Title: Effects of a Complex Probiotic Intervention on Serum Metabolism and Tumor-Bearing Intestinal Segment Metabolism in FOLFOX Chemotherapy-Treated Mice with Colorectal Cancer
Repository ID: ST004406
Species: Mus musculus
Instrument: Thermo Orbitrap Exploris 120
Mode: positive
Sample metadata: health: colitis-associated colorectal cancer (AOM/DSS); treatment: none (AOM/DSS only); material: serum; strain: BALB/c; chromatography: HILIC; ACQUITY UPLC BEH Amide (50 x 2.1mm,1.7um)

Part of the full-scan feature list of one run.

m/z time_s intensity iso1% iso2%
758.222 208 6.3e4 - -
338.342 208 6.1e4 - -
203.139 208 3.7e5 - -
342.191 208 2.1e5 - -
275.277 209 8.0e4 - -
99.055 210 1.4e6 4 -
130.098 210 6.7e5 - -
126.103 210 5.4e5 - -
204.123 210 2.2e5 - -
125.082 210 1.5e5 - -
188.176 210 1.3e5 - -
198.124 210 1.0e5 - -
204.134 210 6.3e4 - -
144.102 211 2.9e6 7 -
288.075 211 1.8e6 - -
310.057 211 1.1e6 - -
330.191 211 7.7e5 - -
332.039 211 7.0e5 - -
270.064 211 4.6e5 - -
344.207 211 3.0e5 - -
255.098 211 1.7e5 - -
123.055 211 1.3e5 - -
126.022 211 1.2e5 - -
75.055 211 1.1e5 - -
158.165 211 7.8e4 - -
187.108 211 7.3e4 - -
188.128 211 6.2e4 - -
132.083 211 6.0e4 - -
132.082 211 6.0e4 - -
173.078 211 5.9e4 - -
281.233 211 5.1e4 - -
140.986 211 4.8e4 - -
170.033 211 4.8e4 - -
259.155 211 4.6e4 - -
143.082 211 3.2e5 - -
259.092 211 2.1e5 - -
127.098 211 1.3e5 - -
261.144 211 8.1e4 - -
153.088 211 5.8e4 - -
127.050 211 5.8e4 - -
173.128 211 5.4e4 - -
129.066 212 1.8e6 5 -
175.108 212 3.3e5 - -
365.106 212 2.2e5 - -
197.090 212 1.4e5 - -
160.097 212 1.3e5 - -
71.060 212 1.0e5 - -
199.119 212 4.8e4 - -
83.060 213 9.4e5 - -
111.055 213 3.2e5 - -
332.207 213 2.5e5 - -
156.102 213 1.9e5 - -
362.217 213 1.7e5 - -
158.013 213 1.5e5 - -
124.087 213 7.1e4 - -
134.081 213 7.0e4 - -
143.118 214 7.3e5 8 -
256.094 214 6.8e5 11 -
367.143 214 3.2e5 - -
190.144 214 2.9e5 - -
132.066 214 2.8e5 - -
143.093 214 2.2e5 - -
181.028 214 2.1e5 - -
278.076 214 1.8e5 - -
173.103 214 1.1e5 - -
173.071 214 1.1e5 - -
199.001 214 6.9e4 - -
180.102 214 6.3e4 - -
142.086 214 6.3e4 - -
281.150 215 3.7e5 - -
197.103 215 1.5e5 - -
406.132 215 1.4e5 - -
203.053 215 1.1e5 - -
231.145 215 1.1e5 - -
246.134 215 1.1e5 - -
316.188 215 7.5e4 - -
114.055 215 2.4e5 - -
250.178 215 1.9e5 - -
188.082 215 1.7e5 - -
356.170 215 1.6e5 - -
103.050 215 1.4e5 - -
194.102 215 1.1e5 - -
192.102 215 9.4e4 - -
114.077 215 7.5e4 - -
200.103 215 6.9e4 - -
217.130 216 2.8e6 8 10
263.077 216 2.5e6 - -
122.076 216 6.5e5 - -
160.108 216 6.4e5 - -
117.066 216 6.2e5 10 -
279.051 216 4.6e5 - -
88.022 216 2.3e5 - -
121.079 216 2.1e5 - -
204.003 216 2.0e5 - -
170.025 216 1.7e5 - -
120.011 216 1.7e5 - -
102.066 216 1.3e5 - -
215.139 216 1.3e5 - -
84.081 216 1.2e5 - -
429.210 216 1.2e5 - -
155.045 216 8.6e4 - -
198.112 216 7.9e4 - -
351.182 216 7.6e4 - -
89.071 216 7.5e4 - -
165.066 216 7.4e4 - -
185.999 216 7.1e4 - -
506.278 216 5.5e4 - -
344.228 216 4.6e4 - -
330.191 217 2.7e6 - -
112.087 217 2.1e6 5 -
104.071 217 6.9e5 - -
95.060 217 2.6e5 - -
165.051 217 2.0e5 - -
86.060 217 1.7e5 - -
87.044 217 1.7e5 - -
85.076 217 1.5e5 - -
98.071 217 1.2e5 - -
195.123 217 8.4e4 - -
141.066 217 5.9e4 - -
235.913 217 5.5e4 - -
164.029 217 4.6e4 - -
331.932 217 4.5e4 - -
202.071 217 4.5e4 - -
93.082 218 2.8e6 - -
92.098 218 2.3e6 - -
109.102 218 1.4e5 - -
141.077 218 1.0e5 - -
76.039 218 8.2e4 - -
241.155 219 1.6e6 11 -
174.087 219 1.5e6 7 -
276.155 219 4.0e5 - -
231.170 219 3.4e5 - -
145.109 219 2.6e5 - -
216.134 219 2.4e5 - -
189.123 219 2.3e5 - -
157.061 219 1.8e5 - -
128.082 219 1.7e5 - -
434.189 219 1.4e5 - -
217.155 219 8.6e4 - -
209.128 219 8.2e4 - -
289.176 219 6.9e4 - -
196.069 219 6.4e4 - -
283.083 219 4.6e5 - -
166.053 219 3.3e5 - -
244.075 219 3.0e5 - -
184.133 219 2.6e5 - -
281.150 219 1.8e5 - -
261.102 219 1.7e5 - -
132.113 219 1.5e5 - -
220.106 219 1.4e5 - -
131.082 219 8.6e4 - -
145.097 219 7.4e4 - -
314.160 219 6.8e4 - -
98.060 219 5.4e4 - -
84.044 220 2.2e6 - -
120.066 220 9.8e5 - -
171.113 220 1.3e5 - -
115.087 220 1.2e5 - -
358.186 220 1.2e5 - -
197.140 220 1.1e5 - -
266.173 220 1.1e5 - -
166.086 220 9.7e4 - -
188.035 220 8.8e4 - -
400.990 220 6.6e4 - -
257.161 220 6.2e4 - -
159.088 220 5.4e4 - -
170.129 220 5.2e4 - -
175.119 221 2.5e6 6 -
262.129 221 4.5e5 - -
297.145 221 3.0e5 - -
253.015 221 2.5e5 - -
133.097 221 2.3e5 - -
318.987 221 1.2e5 - -
661.333 221 1.1e5 - -
276.196 221 1.1e5 - -
295.025 221 9.8e4 - -
273.043 221 9.2e4 - -
189.135 221 8.4e4 - -
145.061 221 8.4e4 - -
298.000 221 8.0e4 - -
186.149 221 7.6e4 - -
280.162 221 7.0e4 - -
163.050 221 6.3e4 - -
403.964 221 5.6e4 - -
191.081 221 5.5e4 - -
381.982 221 5.3e4 - -
358.979 221 5.0e4 - -
97.040 221 4.7e4 - -
176.128 222 9.9e5 - -
185.032 222 7.8e5 - -
156.077 222 6.2e5 - -
152.032 222 3.6e5 - -
174.149 222 3.0e5 - -
182.081 222 2.2e5 - -
430.162 222 1.6e5 - -
213.022 222 1.4e5 - -
375.099 222 1.2e5 - -
381.073 222 1.0e5 - -
281.048 222 9.1e4 - -
158.154 222 7.7e4 - -
